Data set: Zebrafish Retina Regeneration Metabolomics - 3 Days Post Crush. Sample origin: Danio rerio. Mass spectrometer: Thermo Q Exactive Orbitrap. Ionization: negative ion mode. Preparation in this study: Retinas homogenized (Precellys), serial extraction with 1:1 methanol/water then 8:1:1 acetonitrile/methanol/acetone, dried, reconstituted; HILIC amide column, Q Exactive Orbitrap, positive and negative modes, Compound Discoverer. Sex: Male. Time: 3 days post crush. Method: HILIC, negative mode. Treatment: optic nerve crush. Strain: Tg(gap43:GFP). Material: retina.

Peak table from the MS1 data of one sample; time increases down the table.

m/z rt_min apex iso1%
101.023 5.86 3.6e5 -
117.016 5.86 2.4e5 -
365.136 5.86 1.9e5 -
187.108 5.86 1.5e5 -
115.920 5.86 1.2e5 -
89.022 5.86 1.1e5 -
125.899 5.86 1.0e5 -
154.017 5.87 3.6e5 -
195.044 5.87 2.2e5 -
217.119 5.87 2.0e5 -
145.050 5.89 1.1e6 6
146.982 5.89 5.3e5 -
181.048 5.89 1.0e5 -
173.009 5.91 1.5e6 7
146.965 5.91 1.4e6 -
142.998 5.91 8.7e5 5
208.986 5.91 6.0e5 7
263.041 5.91 6.0e5 10
236.021 5.91 4.0e5 -
239.077 5.91 3.0e5 -
132.867 5.91 2.7e5 -
101.980 5.91 2.2e5 -
148.979 5.91 2.1e5 -
107.024 5.91 1.9e5 -
187.022 5.91 1.2e5 -
160.937 5.91 1.0e5 -
281.052 5.93 9.0e5 10
236.953 5.93 6.2e5 -
103.039 5.93 4.5e5 -
290.946 5.93 3.7e5 -
329.110 5.93 2.9e5 -
275.055 5.93 2.7e5 -
149.045 5.93 2.4e5 -
236.005 5.93 1.8e5 -
203.019 5.93 1.7e5 -
302.074 5.93 1.2e5 -
308.099 5.93 1.0e5 -
237.953 5.93 9.9e4 -
102.055 5.94 1.4e6 5
184.059 5.94 6.1e5 -
232.979 5.94 3.6e5 -
118.926 5.94 3.0e5 -
214.070 5.94 2.9e5 -
254.961 5.94 2.4e5 -
174.954 5.94 1.7e5 -
314.928 5.94 1.4e5 -
173.093 5.94 1.2e5 -
396.932 5.94 1.1e5 -
101.060 5.96 9.6e5 -
310.097 5.96 2.8e5 -
134.865 5.96 1.1e5 -
226.996 5.98 8.5e5 -
228.994 5.98 3.2e5 -
221.053 5.98 2.9e5 -
119.946 5.98 2.0e5 -
258.026 5.98 1.5e5 -
273.884 5.98 1.4e5 -
170.091 5.98 1.3e5 -
288.910 5.98 1.1e5 -
161.009 5.98 1.0e5 -
117.928 6.00 1.3e6 -
108.011 6.00 1.1e6 -
272.884 6.00 6.4e5 -
114.933 6.00 5.4e5 -
220.026 6.00 3.4e5 -
276.111 6.00 3.2e5 -
190.015 6.00 3.1e5 -
167.001 6.00 2.9e5 -
148.990 6.00 2.1e5 -
165.019 6.00 1.9e5 -
196.028 6.00 1.8e5 -
281.978 6.00 1.8e5 -
370.870 6.00 1.6e5 24
104.024 6.00 1.5e5 -
265.070 6.00 1.4e5 -
313.932 6.00 1.2e5 -
91.028 6.00 1.2e5 -
350.861 6.00 1.1e5 -
232.925 6.01 1.5e6 -
310.903 6.01 5.0e5 -
340.968 6.01 4.6e5 16
235.954 6.01 3.1e5 -
210.932 6.01 2.9e5 -
207.051 6.01 2.7e5 -
257.975 6.01 2.6e5 -
286.913 6.01 2.6e5 -
450.130 6.01 2.3e5 -
264.987 6.01 2.3e5 -
233.924 6.01 2.1e5 -
292.892 6.01 1.9e5 -
134.864 6.01 1.8e5 -
192.911 6.01 1.5e5 -
156.998 6.01 1.3e5 -
322.957 6.01 1.1e5 -
341.110 6.03 2.1e6 13
401.131 6.03 2.0e6 17
431.142 6.03 1.8e6 16
377.086 6.03 1.7e6 -
404.105 6.03 1.3e6 -
208.934 6.03 7.8e5 -
426.126 6.03 6.2e5 -
379.084 6.03 5.0e5 -
254.016 6.03 4.6e5 -
195.906 6.03 4.3e5 13
459.046 6.03 4.0e5 -
84.008 6.03 3.7e5 -
483.134 6.03 3.3e5 -
263.990 6.03 3.1e5 -
173.957 6.03 2.4e5 -
276.037 6.03 2.3e5 -
154.947 6.03 2.2e5 -
466.125 6.03 1.9e5 -
292.947 6.03 1.6e5 -
533.137 6.03 1.5e5 -
136.990 6.03 1.5e5 -
174.954 6.03 1.5e5 -
234.922 6.03 1.4e5 -
99.925 6.03 1.0e5 -
103.039 6.05 4.6e5 -
185.012 6.05 4.0e5 -
158.118 6.05 3.6e5 -
129.091 6.05 2.7e5 -
262.130 6.05 2.2e5 -
187.007 6.05 1.2e5 -
538.190 6.06 2.0e6 21
143.107 6.06 1.4e6 -
415.136 6.06 7.0e5 -
472.179 6.06 5.1e5 20
370.039 6.06 4.7e5 -
278.076 6.06 4.0e5 -
436.158 6.06 2.3e5 -
133.013 6.08 1.7e6 -
349.125 6.08 9.9e5 12
178.062 6.08 4.4e5 -
103.003 6.08 4.0e5 -
388.101 6.08 3.9e5 26
296.998 6.08 2.6e5 -
182.057 6.08 1.3e5 -
228.039 6.08 1.2e5 -
212.065 6.10 1.6e6 9
392.202 6.10 1.5e6 -
131.058 6.10 9.6e5 -
654.342 6.10 6.0e5 -
394.151 6.10 4.1e5 -
523.272 6.10 4.0e5 -
259.069 6.10 2.9e5 -
81.044 6.10 2.9e5 -
458.213 6.10 2.3e5 -
137.035 6.10 2.1e5 -
720.353 6.10 1.9e5 -
327.143 6.10 1.6e5 -
226.050 6.10 1.6e5 -
294.004 6.10 1.3e5 -
247.001 6.10 1.3e5 -
285.006 6.10 1.3e5 -
220.094 6.10 1.2e5 -
112.051 6.12 1.8e6 -
785.412 6.12 4.2e5 -
90.043 6.12 2.1e5 -
916.481 6.12 1.9e5 -
545.254 6.12 1.8e5 -
290.089 6.12 1.8e5 -
89.036 6.12 1.7e5 -
288.052 6.12 1.5e5 -
676.324 6.12 1.2e5 -
135.103 6.12 1.0e5 -
129.055 6.13 4.6e5 14
287.995 6.13 4.5e5 -
299.088 6.13 2.6e5 -
144.077 6.13 1.7e5 -
370.090 6.13 1.5e5 -
449.120 6.13 1.2e5 -
257.984 6.13 1.1e5 -
136.107 6.15 1.6e6 -
370.039 6.15 8.1e5 -
436.166 6.15 3.6e5 -
304.028 6.15 3.4e5 -
263.041 6.15 3.1e5 -
308.087 6.15 1.9e5 -
226.083 6.15 1.2e5 -
502.177 6.15 1.2e5 -
281.052 6.17 7.7e5 11
239.077 6.17 6.7e5 -
262.006 6.17 6.7e5 -
241.092 6.17 5.6e5 -
185.012 6.17 4.7e5 -
75.008 6.17 4.5e5 -
184.028 6.17 4.1e5 -
242.076 6.17 3.9e5 -
101.023 6.17 3.8e5 -
211.039 6.17 3.1e5 -
179.056 6.17 2.9e5 -
365.117 6.17 1.5e5 -
188.020 6.17 1.5e5 -
258.026 6.17 1.4e5 -
157.061 6.17 1.2e5 -
201.038 6.17 1.1e5 -
264.003 6.17 1.1e5 -
182.009 6.17 1.1e5 -
173.093 6.17 9.9e4 -
